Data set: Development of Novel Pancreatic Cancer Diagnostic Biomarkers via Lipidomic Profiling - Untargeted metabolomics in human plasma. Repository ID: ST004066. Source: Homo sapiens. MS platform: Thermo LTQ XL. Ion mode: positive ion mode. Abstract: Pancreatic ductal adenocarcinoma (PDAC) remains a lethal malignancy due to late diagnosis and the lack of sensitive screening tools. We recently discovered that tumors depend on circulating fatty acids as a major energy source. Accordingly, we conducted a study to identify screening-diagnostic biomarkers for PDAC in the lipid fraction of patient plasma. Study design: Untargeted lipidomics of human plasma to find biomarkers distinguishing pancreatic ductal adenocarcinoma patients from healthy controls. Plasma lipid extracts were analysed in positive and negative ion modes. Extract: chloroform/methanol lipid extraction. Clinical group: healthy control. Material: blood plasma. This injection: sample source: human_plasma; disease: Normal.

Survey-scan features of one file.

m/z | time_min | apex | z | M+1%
772.581 | 6.93 | 4.5e5 | - | -
301.139 | 6.95 | 2.5e6 | 1 | 16
279.158 | 6.95 | 2.4e6 | 1 | 18
259.201 | 6.95 | 6.8e5 | - | -
205.085 | 6.95 | 4.7e5 | - | -
281.171 | 6.95 | 5.2e5 | - | -
794.602 | 6.95 | 4.0e5 | - | -
83.046 | 6.96 | 6.0e5 | - | -
185.092 | 6.97 | 3.6e5 | - | -
209.051 | 6.97 | 3.4e5 | - | -
834.598 | 6.97 | 2.7e5 | - | -
731.602 | 6.97 | 2.5e5 | - | -
760.583 | 7.12 | 9.1e5 | 1 | 42
810.597 | 7.21 | 4.6e5 | 1 | 51
205.085 | 7.23 | 1.8e5 | - | -
104.114 | 7.23 | 1.7e5 | - | -
185.092 | 7.27 | 6.5e5 | - | -
143.045 | 7.27 | 4.4e5 | - | -
115.014 | 7.27 | 1.8e5 | - | -
157.061 | 7.27 | 1.8e5 | - | -
100.998 | 7.27 | 1.4e5 | - | -
786.598 | 7.39 | 8.0e5 | 1 | 43
272.294 | 7.48 | 7.6e5 | - | -
281.171 | 7.48 | 4.2e5 | - | -
259.263 | 7.50 | 4.2e5 | - | -
149.022 | 7.50 | 3.2e5 | - | -
301.140 | 7.51 | 1.9e6 | 1 | 17
157.083 | 7.51 | 2.5e5 | - | -
421.399 | 7.56 | 2.4e5 | - | -
812.613 | 7.59 | 4.9e5 | 1 | 50
143.045 | 7.65 | 3.7e5 | - | -
480.512 | 7.67 | 1.3e6 | 1 | 33
259.281 | 7.71 | 4.0e5 | - | -
157.083 | 7.71 | 3.7e5 | - | -
279.158 | 7.76 | 4.7e6 | 1 | 17
301.140 | 7.76 | 3.5e6 | 1 | 16
259.189 | 7.76 | 1.3e6 | - | -
205.085 | 7.76 | 9.1e5 | - | -
281.171 | 7.76 | 7.3e5 | - | -
391.282 | 7.76 | 3.3e5 | - | -
309.202 | 7.76 | 3.1e5 | - | -
149.022 | 7.78 | 4.6e5 | - | -
135.101 | 7.84 | 3.0e5 | - | -
195.035 | 7.87 | 3.9e5 | - | -
759.634 | 7.88 | 5.6e5 | - | -
115.014 | 7.95 | 2.4e5 | - | -
157.061 | 7.95 | 2.3e5 | - | -
788.613 | 8.01 | 6.1e5 | 1 | 51
259.281 | 8.03 | 2.4e5 | - | -
143.045 | 8.06 | 5.5e5 | - | -
115.014 | 8.07 | 2.3e5 | - | -
811.666 | 8.16 | 3.9e5 | - | -
157.083 | 8.18 | 4.0e5 | - | -
270.314 | 8.24 | 5.6e6 | 1 | 20
149.023 | 8.36 | 5.2e5 | - | -
279.158 | 8.37 | 5.0e6 | 1 | 16
259.189 | 8.37 | 1.4e6 | - | -
205.085 | 8.37 | 9.4e5 | - | -
564.460 | 8.39 | 4.2e5 | - | -
286.309 | 8.40 | 2.1e7 | 1 | 20
122.125 | 8.55 | 4.3e5 | - | -
508.543 | 8.68 | 1.8e6 | 1 | 33
122.125 | 8.68 | 4.3e5 | - | -
259.281 | 8.71 | 5.3e5 | - | -
149.023 | 8.76 | 4.2e5 | - | -
259.200 | 8.77 | 1.1e6 | - | -
281.171 | 8.86 | 1.4e6 | - | -
301.140 | 8.89 | 6.5e6 | 1 | 18
157.083 | 8.89 | 6.5e5 | - | -
309.202 | 8.90 | 6.0e5 | - | -
463.446 | 9.01 | 6.1e6 | 1 | 27
813.682 | 9.08 | 6.8e5 | 1 | 49
787.666 | 9.08 | 4.7e5 | - | -
149.023 | 9.19 | 3.4e5 | - | -
259.189 | 9.44 | 1.1e6 | - | -
149.023 | 9.62 | 4.1e5 | - | -
259.281 | 9.77 | 5.5e5 | - | -
259.199 | 9.78 | 9.9e5 | - | -
258.278 | 9.95 | 3.1e6 | - | -
259.210 | 10.00 | 1.0e6 | - | -
536.575 | 10.01 | 5.9e5 | - | -
259.189 | 10.11 | 1.1e6 | - | -
413.265 | 10.20 | 4.3e5 | - | -
259.238 | 10.22 | 4.3e5 | - | -
149.023 | 10.23 | 5.1e5 | - | -
122.125 | 10.49 | 3.7e5 | - | -
259.200 | 10.61 | 9.6e5 | - | -
259.281 | 10.61 | 4.8e5 | - | -
413.264 | 11.07 | 4.7e5 | - | -
122.125 | 11.40 | 3.8e5 | - | -
157.083 | 12.36 | 7.6e5 | - | -
157.082 | 12.70 | 7.5e5 | - | -
157.082 | 12.81 | 8.1e5 | - | -
122.125 | 12.81 | 4.2e5 | - | -
157.067 | 12.81 | 3.5e5 | - | -
533.524 | 13.39 | 1.1e6 | 1 | 36
157.082 | 13.67 | 8.0e5 | - | -
115.014 | 13.72 | 3.9e5 | - | -
157.079 | 13.77 | 7.7e5 | - | -
122.125 | 13.87 | 4.2e5 | - | -
90.976 | 13.87 | 4.2e5 | - | -
157.078 | 13.97 | 7.1e5 | - | -
157.082 | 14.02 | 7.8e5 | - | -
122.125 | 14.25 | 3.8e5 | - | -
302.143 | 14.81 | 1.9e6 | - | -
309.202 | 14.81 | 9.6e5 | - | -
413.265 | 14.81 | 5.1e5 | - | -
279.158 | 14.82 | 4.7e6 | - | -
205.085 | 14.82 | 9.6e5 | - | -
149.023 | 14.82 | 5.1e5 | - | -
157.082 | 14.91 | 8.5e5 | - | -
280.161 | 14.91 | 8.1e5 | - | -
122.125 | 15.00 | 4.7e5 | - | -
157.079 | 15.15 | 6.9e5 | - | -
157.067 | 15.38 | 3.1e5 | - | -
157.077 | 15.53 | 5.8e5 | - | -
157.067 | 15.77 | 3.3e5 | - | -
157.078 | 15.90 | 6.5e5 | - | -
100.998 | 15.92 | 3.0e5 | - | -
157.079 | 16.19 | 7.8e5 | - | -
157.083 | 16.26 | 7.3e5 | - | -
157.067 | 16.26 | 3.8e5 | - | -
90.976 | 16.55 | 3.9e5 | - | -
157.081 | 16.55 | 7.7e5 | - | -
301.140 | 16.66 | 1.1e7 | - | -
281.171 | 16.66 | 2.1e6 | - | -
413.265 | 16.66 | 4.8e5 | - | -
157.082 | 16.71 | 7.2e5 | - | -
100.998 | 16.87 | 3.3e5 | - | -
209.051 | 16.94 | 6.6e5 | - | -
185.092 | 17.23 | 1.7e6 | - | -
143.045 | 17.23 | 1.1e6 | - | -
157.078 | 17.23 | 8.6e5 | - | -
115.014 | 17.23 | 5.1e5 | - | -
195.035 | 17.27 | 6.2e5 | - | -
466.533 | 17.29 | 1.9e6 | 1 | 34
259.189 | 17.41 | 1.1e6 | - | -
83.046 | 17.50 | 4.9e6 | - | -
90.976 | 17.51 | 2.6e6 | - | -
158.963 | 17.52 | 2.3e6 | - | -
118.122 | 17.52 | 5.1e5 | - | -
226.950 | 17.53 | 2.7e6 | - | -
157.083 | 17.56 | 7.9e5 | - | -
274.974 | 17.67 | 1.5e6 | - | -
189.096 | 17.68 | 3.7e7 | 1 | 10
205.074 | 17.68 | 3.1e7 | 1 | 8
145.016 | 17.68 | 2.3e7 | - | -
129.039 | 17.68 | 7.9e6 | - | -
161.065 | 17.68 | 6.4e6 | - | -
191.022 | 17.68 | 4.9e6 | - | -
258.997 | 17.68 | 3.0e6 | - | -
177.043 | 17.68 | 2.6e6 | - | -
147.049 | 17.68 | 1.5e6 | - | -
121.122 | 17.81 | 4.3e7 | - | -
121.122 | 17.92 | 3.8e7 | - | -
121.122 | 17.97 | 4.6e7 | - | -
121.122 | 18.13 | 4.6e7 | - | -
121.122 | 18.18 | 4.5e7 | - | -
121.122 | 18.22 | 5.0e7 | - | -
121.122 | 18.41 | 4.9e7 | - | -
316.308 | 18.44 | 6.9e5 | - | -
121.122 | 18.58 | 4.5e7 | - | -
149.023 | 18.79 | 5.6e5 | - | -
121.122 | 18.90 | 4.8e7 | - | -
121.122 | 19.01 | 4.4e7 | - | -
121.122 | 19.12 | 5.3e7 | - | -
191.022 | 19.21 | 5.1e5 | - | -
121.122 | 19.59 | 5.5e7 | - | -
